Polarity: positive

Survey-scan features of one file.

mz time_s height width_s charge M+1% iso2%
128.957 637 3.3e1 9 - - -
354.279 637 1.9e1 5 - - -
477.289 637 1.7e1 7 - - -
140.965 638 9.1e0 4 - - -
100.513 638 3.0e1 27 - - -
112.521 638 1.4e1 7 - - -
452.253 639 8.1e0 3 - - -
110.522 639 7.1e0 3 - - -
695.412 639 1.0e1 5 - - -
112.968 639 8.1e0 4 - - -
367.156 640 1.5e1 7 - - -
141.003 640 1.2e1 4 - - -
113.021 640 1.1e1 3 - - -
241.898 640 1.4e1 4 - - -
114.979 641 6.1e0 4 - - -
521.315 641 5.1e0 4 - - -
354.287 642 2.2e1 6 1 32 -
100.015 642 9.8e0 5 - - -
113.024 642 9.1e0 3 - - -
595.293 643 5.1e0 3 - - -
102.098 643 1.3e1 6 - - -
477.277 643 1.0e1 6 - - -
110.525 643 5.1e0 4 - - -
143.966 644 2.6e1 14 - - -
142.964 644 7.1e0 5 - - -
519.350 644 4.2e1 5 - - -
155.008 644 3.3e1 6 - - -
111.528 644 1.5e1 4 - - -
159.978 644 1.2e1 5 - - -
185.998 644 1.1e1 2 - - -
101.972 644 5.1e0 5 - - -
694.413 645 2.5e1 6 - - -
201.019 645 2.3e1 4 - - -
137.987 645 8.1e0 3 - - -
128.959 646 3.3e1 8 - - -
110.023 646 3.9e1 32 - - -
165.997 647 1.1e1 4 - - -
114.020 647 5.1e0 3 - - -
476.293 648 3.9e1 5 - - -
128.955 648 3.1e1 7 - - -
112.970 648 1.0e1 8 - - -
114.973 650 1.1e1 4 - - -
141.000 650 1.6e1 3 - - -
102.093 651 1.1e1 6 - - -
201.014 652 2.2e1 3 - - -
144.988 652 9.1e0 6 - - -
153.978 652 6.8e0 4 - - -
159.976 653 1.2e1 3 - - -
519.346 653 3.9e1 7 - - -
155.006 654 3.3e1 9 - - -
145.957 655 1.2e1 4 - - -
260.895 655 6.1e0 6 - - -
130.972 656 2.9e1 11 - - -
115.970 656 1.8e1 7 - - -
179.000 656 5.1e0 4 - - -
366.389 656 4.1e0 3 - - -
128.959 656 3.7e1 3 - - -
130.023 656 8.1e0 2 - - -
112.524 657 1.7e1 7 - - -
156.999 657 6.1e0 4 - - -
182.987 657 3.2e1 6 - - -
102.129 657 5.6e0 4 - - -
146.979 657 4.1e0 5 - - -
155.000 658 3.5e1 11 - - -
101.014 658 7.1e0 7 - - -
113.020 658 1.5e1 15 - - -
143.968 659 2.2e1 8 - - -
201.017 659 2.2e1 7 - - -
117.964 659 1.3e1 4 - - -
129.961 659 4.1e0 2 - - -
243.899 659 6.1e0 3 - - -
184.999 660 2.4e1 4 - - -
145.938 660 7.1e0 5 - - -
278.233 660 2.1e1 7 - - -
274.869 660 4.1e0 4 - - -
487.251 661 1.3e1 6 - - -
231.956 661 5.1e0 3 - - -
505.272 661 1.8e1 5 - - -
130.015 662 5.1e0 3 - - -
139.992 663 3.9e1 9 - - -
169.980 663 1.3e1 7 - - -
117.958 664 8.9e0 4 - - -
101.509 664 5.1e0 7 - - -
506.285 664 4.1e0 4 - - -
100.014 665 1.1e1 12 - - -
125.976 665 7.1e0 4 - - -
184.994 665 3.2e1 5 - - -
128.955 665 3.1e1 7 - - -
140.996 666 1.2e1 6 - - -
157.000 666 6.1e0 3 - - -
113.522 666 5.1e0 4 - - -
581.297 667 6.1e0 6 - - -
182.987 667 3.6e1 9 - - -
112.523 667 1.7e1 5 - - -
158.014 667 8.5e0 6 - - -
112.520 668 1.4e1 12 - - -
113.020 668 1.4e1 8 - - -
117.964 668 8.1e0 5 - - -
114.971 669 4.1e0 3 - - -
186.974 669 3.1e1 6 - - -
